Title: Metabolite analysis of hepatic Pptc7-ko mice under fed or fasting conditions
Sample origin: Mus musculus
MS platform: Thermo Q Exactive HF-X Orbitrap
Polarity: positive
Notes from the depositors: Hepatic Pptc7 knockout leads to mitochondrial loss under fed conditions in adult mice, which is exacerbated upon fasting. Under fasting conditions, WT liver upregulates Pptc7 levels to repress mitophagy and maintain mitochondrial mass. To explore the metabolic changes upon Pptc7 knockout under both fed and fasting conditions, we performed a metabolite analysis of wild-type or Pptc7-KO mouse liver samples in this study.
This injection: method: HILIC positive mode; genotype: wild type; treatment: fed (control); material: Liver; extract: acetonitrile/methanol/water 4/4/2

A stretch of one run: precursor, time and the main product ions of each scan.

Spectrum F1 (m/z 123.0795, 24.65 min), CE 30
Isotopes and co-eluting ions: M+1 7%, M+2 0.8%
<peaks>
55.8822; 2.7
62.7591; 2.7
70.7086; 2.8
75.1704; 2.8
82.0532; 100.0
84.3124; 2.6
94.6885; 2.5
120.1418; 2.8
</peaks>

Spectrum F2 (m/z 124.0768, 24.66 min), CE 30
<peaks>
82.0532; 33.9
83.0564; 37.7
83.0610; 100.0
</peaks>

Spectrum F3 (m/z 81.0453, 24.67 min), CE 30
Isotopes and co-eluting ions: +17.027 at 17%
<peaks>
53.9982; 2.5
54.0346; 100.0
79.0549; 3.3
81.0454; 28.3
</peaks>

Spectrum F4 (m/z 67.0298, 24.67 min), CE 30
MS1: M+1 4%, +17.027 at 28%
<peaks>
65.0394; 0.6
67.0299; 100.0
</peaks>

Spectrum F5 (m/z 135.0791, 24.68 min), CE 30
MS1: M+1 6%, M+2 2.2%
<peaks>
68.0375; 2.1
83.0247; 3.9
84.0325; 12.3
93.0453; 100.0
94.0532; 72.9
95.0609; 2.5
107.0859; 3.1
108.0435; 8.0
108.0684; 2.3
135.0792; 40.2
</peaks>

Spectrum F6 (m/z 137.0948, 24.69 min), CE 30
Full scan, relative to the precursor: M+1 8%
<peaks>
54.0346; 23.6
55.0424; 100.0
67.0550; 3.6
68.0375; 2.9
68.0501; 3.8
81.0705; 2.9
91.0546; 3.3
93.0705; 3.1
95.0608; 10.5
95.0861; 4.8
96.0561; 2.8
109.0646; 3.7
110.0718; 3.9
119.0495; 2.5
137.0951; 35.3
</peaks>

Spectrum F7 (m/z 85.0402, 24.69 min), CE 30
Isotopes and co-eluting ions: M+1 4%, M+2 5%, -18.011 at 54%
<peaks>
57.0343; 1.7
57.0536; 1.4
67.0549; 1.6
85.0403; 100.0
</peaks>

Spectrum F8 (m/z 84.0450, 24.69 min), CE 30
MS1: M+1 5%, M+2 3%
<peaks>
53.0030; 1.1
56.0503; 35.5
84.0451; 100.0
</peaks>

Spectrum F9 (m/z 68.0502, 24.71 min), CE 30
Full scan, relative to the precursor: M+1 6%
<peaks>
67.0298; 0.6
68.0268; 8.8
68.0332; 41.4
68.0502; 100.0
</peaks>

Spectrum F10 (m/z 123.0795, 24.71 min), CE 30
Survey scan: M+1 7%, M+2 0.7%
<peaks>
66.0468; 2.6
82.0532; 100.0
88.9368; 2.7
</peaks>

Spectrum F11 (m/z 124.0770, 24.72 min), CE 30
<peaks>
60.0258; 21.6
72.8859; 19.5
82.0531; 35.0
83.0565; 67.1
83.0610; 100.0
89.9068; 23.1
90.0193; 23.2
94.0137; 25.8
</peaks>

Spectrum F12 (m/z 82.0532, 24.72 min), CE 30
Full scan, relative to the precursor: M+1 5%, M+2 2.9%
<peaks>
54.0347; 17.5
55.0379; 65.8
64.9194; 14.1
67.0297; 27.6
82.0532; 100.0
</peaks>

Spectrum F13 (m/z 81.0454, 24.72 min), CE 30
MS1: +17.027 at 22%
<peaks>
53.9982; 2.7
54.0347; 100.0
79.0549; 3.4
81.0454; 30.6
</peaks>

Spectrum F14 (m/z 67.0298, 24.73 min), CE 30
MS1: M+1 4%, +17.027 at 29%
<peaks>
65.0393; 0.6
67.0299; 100.0
</peaks>

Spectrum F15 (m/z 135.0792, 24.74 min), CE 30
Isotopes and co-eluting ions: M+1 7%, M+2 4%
<peaks>
68.0376; 2.1
79.0549; 2.4
83.0246; 2.8
84.0324; 10.7
93.0453; 100.0
94.0531; 66.8
95.0609; 3.5
107.0860; 2.6
108.0435; 9.6
135.0793; 40.0
</peaks>

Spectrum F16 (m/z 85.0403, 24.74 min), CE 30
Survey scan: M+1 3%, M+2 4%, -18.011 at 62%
<peaks>
56.0503; 0.6
57.0343; 1.9
57.0536; 1.4
57.0707; 0.6
67.0549; 1.5
68.0250; 0.7
85.0403; 100.0
</peaks>

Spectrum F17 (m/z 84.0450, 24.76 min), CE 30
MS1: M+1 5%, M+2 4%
<peaks>
53.0029; 1.1
56.0502; 34.4
84.0450; 100.0
</peaks>

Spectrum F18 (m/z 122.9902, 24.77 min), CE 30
<peaks>
82.0532; 100.0
</peaks>

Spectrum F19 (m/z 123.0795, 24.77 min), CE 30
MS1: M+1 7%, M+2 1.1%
<peaks>
53.7949; 2.1
67.4548; 2.2
78.2285; 2.2
81.4653; 2.5
82.0532; 100.0
83.3237; 2.2
</peaks>

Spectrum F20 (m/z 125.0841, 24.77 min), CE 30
<peaks>
55.9406; 9.0
59.9381; 9.8
79.0549; 10.2
83.0609; 19.5
84.0641; 20.6
125.0841; 100.0
</peaks>

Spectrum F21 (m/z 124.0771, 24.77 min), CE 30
<peaks>
82.0532; 39.9
83.0565; 67.7
83.0610; 100.0
</peaks>

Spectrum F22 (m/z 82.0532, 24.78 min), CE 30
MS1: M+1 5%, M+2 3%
<peaks>
54.0346; 41.3
55.0379; 100.0
67.0298; 25.2
82.0531; 96.2
</peaks>

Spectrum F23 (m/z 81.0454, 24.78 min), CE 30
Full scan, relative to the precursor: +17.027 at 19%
<peaks>
53.9982; 2.6
54.0346; 100.0
79.0549; 3.9
81.0454; 31.3
</peaks>

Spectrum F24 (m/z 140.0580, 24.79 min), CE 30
<peaks>
57.0455; 4.1
58.0295; 100.0
69.9931; 9.9
81.0216; 32.7
98.0718; 2.4
99.0319; 4.7
99.0558; 23.5
122.0478; 5.0
140.0581; 71.6
</peaks>

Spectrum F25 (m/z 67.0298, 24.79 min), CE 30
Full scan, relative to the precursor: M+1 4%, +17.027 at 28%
<peaks>
65.0393; 0.6
67.0299; 100.0
</peaks>

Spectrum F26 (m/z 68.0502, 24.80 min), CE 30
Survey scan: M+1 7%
<peaks>
53.0029; 0.5
68.0502; 100.0
</peaks>

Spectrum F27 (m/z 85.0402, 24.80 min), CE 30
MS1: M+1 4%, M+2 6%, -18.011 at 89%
<peaks>
57.0343; 2.4
57.0454; 0.5
57.0536; 1.7
67.0550; 1.5
85.0403; 100.0
</peaks>

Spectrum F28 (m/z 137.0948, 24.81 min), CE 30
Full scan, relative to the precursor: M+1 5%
<peaks>
54.0346; 25.8
55.0425; 100.0
67.0551; 3.6
68.0503; 3.4
81.0454; 2.5
81.0706; 4.1
91.0549; 2.4
93.0705; 4.8
95.0610; 12.2
95.0861; 3.5
96.0563; 3.6
109.0649; 3.3
110.0718; 2.8
137.0951; 39.6
</peaks>

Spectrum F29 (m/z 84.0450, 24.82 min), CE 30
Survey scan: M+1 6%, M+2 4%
<peaks>
53.0029; 1.3
56.0503; 36.5
84.0451; 100.0
</peaks>

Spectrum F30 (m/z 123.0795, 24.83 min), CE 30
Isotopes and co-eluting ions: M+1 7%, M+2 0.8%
<peaks>
82.0532; 100.0
</peaks>
